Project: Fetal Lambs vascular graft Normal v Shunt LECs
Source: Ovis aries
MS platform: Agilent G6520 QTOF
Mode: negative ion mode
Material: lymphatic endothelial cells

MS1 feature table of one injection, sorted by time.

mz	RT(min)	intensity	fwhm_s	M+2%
302.223	4.50	1.7e3	11	-
218.928	4.50	1.1e3	6	-
241.973	4.50	1.0e3	42	-
235.183	4.50	1.0e3	13	-
253.217	4.51	2.2e3	33	-
337.229	4.51	1.5e3	15	-
323.209	4.53	9.8e2	5	-
994.031	4.55	1.3e3	352	-
285.099	4.55	1.3e3	39	-
256.379	4.55	1.2e3	6	-
414.822	4.55	8.8e2	15	-
304.985	4.56	1.6e3	8	-
295.228	4.56	1.6e3	64	-
323.013	4.56	1.3e3	21	-
180.996	4.56	1.1e3	6	-
145.050	4.58	1.4e3	27	-
235.179	4.58	1.1e3	18	-
193.033	4.60	2.1e3	5	-
152.038	4.60	1.2e3	17	-
278.944	4.61	1.4e3	51	-
256.896	4.61	1.3e3	8	-
412.838	4.61	1.2e3	20	-
218.926	4.63	1.2e3	16	-
202.030	4.63	1.0e3	11	-
406.864	4.63	8.9e2	15	-
293.186	4.65	1.7e3	26	-
243.968	4.65	1.1e3	12	-
440.852	4.68	8.8e2	27	-
218.922	4.70	1.1e3	10	-
434.871	4.70	9.2e2	14	-
1176.224	4.70	8.8e2	6	-
247.048	4.73	2.2e3	10	-
269.242	4.73	1.3e3	11	-
230.985	4.73	1.2e3	16	-
280.986	4.73	1.1e3	19	-
315.231	4.75	1.0e3	5	-
171.100	4.75	1.0e3	8	-
325.187	4.76	2.2e3	36	-
291.199	4.76	1.8e3	49	-
304.988	4.76	1.8e3	50	-
194.881	4.76	1.6e3	42	-
208.069	4.76	1.1e3	26	-
209.005	4.76	9.8e2	36	-
186.967	4.76	9.4e2	37	-
330.984	4.76	8.7e2	17	-
410.853	4.78	1.5e3	101	-
202.987	4.80	1.6e3	8	-
252.901	4.80	1.3e3	12	-
223.024	4.80	8.9e2	19	-
416.808	4.81	8.9e2	33	-
202.027	4.83	1.4e3	30	-
323.011	4.83	1.3e3	40	-
319.232	4.83	1.1e3	7	-
396.216	4.83	1.1e3	55	-
278.946	4.83	1.0e3	26	-
409.201	4.83	9.2e2	17	-
193.030	4.85	2.2e3	15	-
243.968	4.85	1.5e3	49	-
422.841	4.85	9.8e2	9	-
304.990	4.86	1.4e3	9	-
203.018	4.86	1.2e3	11	-
412.830	4.86	1.0e3	7	-
188.945	4.86	1.0e3	18	-
406.862	4.86	9.2e2	15	-
239.126	4.86	8.9e2	17	-
424.839	4.91	1.3e3	33	-
315.229	4.91	1.1e3	8	-
434.878	4.91	1.0e3	14	-
208.071	4.95	1.5e3	32	-
203.000	4.95	1.5e3	10	-
258.918	4.95	9.5e2	25	-
280.990	4.96	1.3e3	11	-
339.199	4.96	1.1e3	15	-
134.973	4.96	9.2e2	37	-
412.844	4.98	9.7e2	20	-
122.967	5.00	1.8e3	231	-
187.006	5.00	1.2e3	6	-
881.023	5.01	1.4e3	253	-
134.875	5.01	1.0e3	96	-
180.862	5.01	9.2e2	51	-
305.222	5.03	1.9e3	47	-
188.939	5.03	1.3e3	24	-
807.987	5.03	1.2e3	11	-
184.960	5.03	1.1e3	38	-
286.975	5.03	9.3e2	20	-
436.866	5.05	9.9e2	9	-
315.224	5.06	1.0e3	12	-
222.026	5.06	1.0e3	36	-
412.836	5.06	9.7e2	10	-
262.932	5.06	8.9e2	24	-
158.920	5.06	8.8e2	26	-
311.188	5.08	1.8e3	12	-
440.853	5.08	1.0e3	16	-
311.193	5.10	2.4e3	10	-
319.232	5.10	1.0e3	7	-
230.985	5.11	1.3e3	19	-
196.876	5.13	1.2e3	29	-
325.186	5.15	2.0e3	9	-
171.102	5.15	1.1e3	8	-
984.989	5.15	1.0e3	14	-
